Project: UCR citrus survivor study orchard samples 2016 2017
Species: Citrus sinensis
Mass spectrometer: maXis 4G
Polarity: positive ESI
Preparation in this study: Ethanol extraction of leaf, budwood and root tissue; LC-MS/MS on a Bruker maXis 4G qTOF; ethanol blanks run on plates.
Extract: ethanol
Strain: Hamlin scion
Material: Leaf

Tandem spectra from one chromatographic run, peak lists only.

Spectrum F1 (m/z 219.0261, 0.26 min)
m/z (Th);Abundance
219.026;10000
209.049;2339
207.061;1148
200.044;545
190.052;387
172.096;387
170.034;760
167.025;359
158.030;430
140.982;373
130.085;330
125.987;459
104.100;344
104.073;402

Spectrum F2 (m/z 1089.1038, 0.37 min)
m/z (Th);Abundance
169.106;1145
168.101;10000
151.095;698
150.091;7729

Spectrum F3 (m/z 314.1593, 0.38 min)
m/z (Th);Abundance
314.163;10000
299.115;762
271.897;937
261.970;937
259.013;959
240.992;719
176.080;850
175.052;697
152.069;806
150.087;828
149.062;2593
145.102;872
122.068;893
121.064;5645

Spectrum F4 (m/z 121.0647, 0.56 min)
m/z (Th);Abundance
121.067;10000
97.989;1298
96.996;2932
91.059;1490
88.026;1587
78.987;1682

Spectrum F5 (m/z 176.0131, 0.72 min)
m/z (Th);Abundance
176.012;10000
168.962;5332
158.005;3465
157.029;2666
156.963;3065
152.954;2666
145.028;3332
141.957;2799
140.957;2799
130.014;3332
111.016;3065
106.991;5465
98.855;2799
84.957;4533

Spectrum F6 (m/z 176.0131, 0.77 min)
m/z (Th);Abundance
170.968;4183
166.982;4545
158.963;7821
158.000;10000
156.954;8911
152.955;7091
150.017;7456
130.981;4365
130.091;7271
125.001;5272
119.000;5092
93.106;6367
87.044;4183
84.954;4545

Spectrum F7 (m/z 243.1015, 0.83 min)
m/z (Th);Abundance
243.104;10000
229.080;1070
215.092;1107
214.067;1033
200.926;1070
197.055;1328
192.948;1107
187.049;1550
177.055;1181
175.037;959
173.055;1181
153.079;1439
148.046;1107
132.984;1107

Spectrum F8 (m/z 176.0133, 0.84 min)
m/z (Th);Abundance
176.016;10000
158.005;3975
156.961;6746
153.027;2891
152.955;5783
150.024;2047
145.028;4336
139.952;1446
138.949;1806
130.005;4578
125.000;2891
103.994;3613

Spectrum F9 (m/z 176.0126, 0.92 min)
m/z (Th);Abundance
176.012;4074
172.966;2519
170.966;1852
164.004;2370
156.962;10000
154.938;1852
152.943;2223
150.012;1926
133.984;2074
132.003;1926
114.975;2074
106.991;2370
97.991;1630
88.012;1630

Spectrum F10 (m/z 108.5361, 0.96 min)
m/z (Th);Abundance
95.994;2751
95.011;1101
87.004;10000

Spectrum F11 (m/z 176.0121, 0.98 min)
m/z (Th);Abundance
176.012;5715
173.926;6734
172.967;4898
167.017;3673
162.974;6325
158.968;4285
156.957;8569
153.094;3673
145.032;4489
140.983;4693
125.000;10000
106.994;4898
99.002;4285
78.997;5307

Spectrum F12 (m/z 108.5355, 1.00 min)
m/z (Th);Abundance
103.996;3513
102.969;3784
98.976;1487
94.990;4055
87.005;10000
78.000;4189

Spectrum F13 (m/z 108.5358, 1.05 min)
m/z (Th);Abundance
96.009;3083
87.003;10000
85.998;1144

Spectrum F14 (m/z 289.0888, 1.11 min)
m/z (Th);Abundance
289.089;10000
280.057;988
279.039;1070
276.072;1070
269.078;1810
267.979;1399
247.918;1235
246.904;1029
244.097;1893
233.009;1111
232.974;1111
229.082;2839
168.934;1440
120.068;1317

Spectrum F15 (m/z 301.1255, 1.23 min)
m/z (Th);Abundance
301.124;10000
295.048;1302
289.014;1197
267.921;951
258.926;951
242.929;1409
229.099;986
211.066;1302
193.004;1338
188.078;1655
184.065;1373
138.089;951
124.027;880
121.068;2394

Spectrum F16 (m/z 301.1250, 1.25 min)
m/z (Th);Abundance
301.125;10000
265.091;670
261.043;716
259.091;947
255.046;1501
236.043;670
234.056;693
206.045;693
184.107;670
181.066;901
173.013;693
162.982;693
147.044;786
121.063;924

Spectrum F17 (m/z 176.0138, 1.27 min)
m/z (Th);Abundance
165.013;2405
158.061;2405
158.002;10000
156.966;3165
152.950;1393
135.938;3544
129.054;3925
125.000;2026
117.029;4051
115.038;3165
106.990;3799

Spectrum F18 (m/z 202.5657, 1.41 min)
m/z (Th);Abundance
195.022;1489
194.945;1149
194.077;1575
192.042;1021
191.058;10000
184.967;1915
184.928;979
177.013;1064
171.027;1064
132.960;1532
126.027;1489
116.986;1149
109.028;1277
107.048;894

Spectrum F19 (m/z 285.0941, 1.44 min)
m/z (Th);Abundance
285.096;10000
274.069;1179
273.077;444
263.730;486
261.991;486
231.053;707
219.046;486
185.038;1234
175.032;444
148.028;471
140.076;486
125.017;388
123.042;846
99.042;402

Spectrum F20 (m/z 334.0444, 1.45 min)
m/z (Th);Abundance
297.048;1262
279.050;1324
255.023;678
239.026;726
227.078;568
211.038;536
205.001;662
177.056;521
165.069;505
149.058;1862
106.035;1246
105.033;10000
101.024;662
86.099;631

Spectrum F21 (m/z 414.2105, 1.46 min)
m/z (Th);Abundance
414.209;10000
412.144;3450
412.082;1967
237.085;760
187.027;705
177.055;2578
175.059;1206
174.076;1373
152.108;1744
145.030;687
136.061;9258
127.038;668
121.065;3396
93.076;575

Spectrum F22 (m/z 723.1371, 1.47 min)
m/z (Th);Abundance
455.043;1180
411.080;3020
409.072;10000
408.924;1354
359.104;1180
352.075;1736
337.103;1250
337.049;3923
297.068;1180
251.090;1215
233.027;2396
178.056;1354
177.054;8472
149.057;1423

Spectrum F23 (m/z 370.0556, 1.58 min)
m/z (Th);Abundance
309.010;517
248.999;474
197.014;468
178.058;1169
177.053;10000
145.029;1833

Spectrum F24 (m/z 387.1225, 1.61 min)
m/z (Th);Abundance
385.169;432
385.137;408
343.136;632
179.069;432
178.058;496
177.054;10000
146.030;712
145.029;2510

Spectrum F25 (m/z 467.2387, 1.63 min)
m/z (Th);Abundance
467.233;10000
465.185;1381
373.033;857
341.990;833
237.031;762
222.052;762
178.092;952
160.076;5073
147.078;1047
145.026;1619
139.041;857
131.069;833
127.038;1190
105.033;2214

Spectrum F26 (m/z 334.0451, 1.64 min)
m/z (Th);Abundance
298.060;406
297.058;1628
279.051;467
215.021;411
149.057;616
106.036;606
105.033;10000

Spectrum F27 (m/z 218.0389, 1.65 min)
m/z (Th);Abundance
215.024;475
208.999;483
187.015;507
177.010;1440
174.989;603
116.986;571
107.038;402
106.036;877
105.033;10000
77.040;459

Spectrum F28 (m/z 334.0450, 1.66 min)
m/z (Th);Abundance
334.045;454
297.065;1440
279.050;1132
267.001;875
251.050;420
215.019;969
187.018;403
149.057;746
147.032;403
127.041;437
106.036;935
105.033;10000

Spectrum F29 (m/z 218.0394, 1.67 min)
m/z (Th);Abundance
206.106;750
205.067;850
200.036;550
195.014;950
194.944;684
179.003;517
173.023;517
171.063;500
153.055;900
138.969;867
105.033;10000
102.025;500
98.972;783
77.035;533

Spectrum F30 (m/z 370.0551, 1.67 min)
m/z (Th);Abundance
351.094;1683
342.127;1633
327.185;2625
294.058;1832
286.958;1683
207.066;1486
177.054;10000
175.084;2426
162.088;1832
147.045;3516
133.070;1832
118.039;1683
105.032;2722
97.031;1683
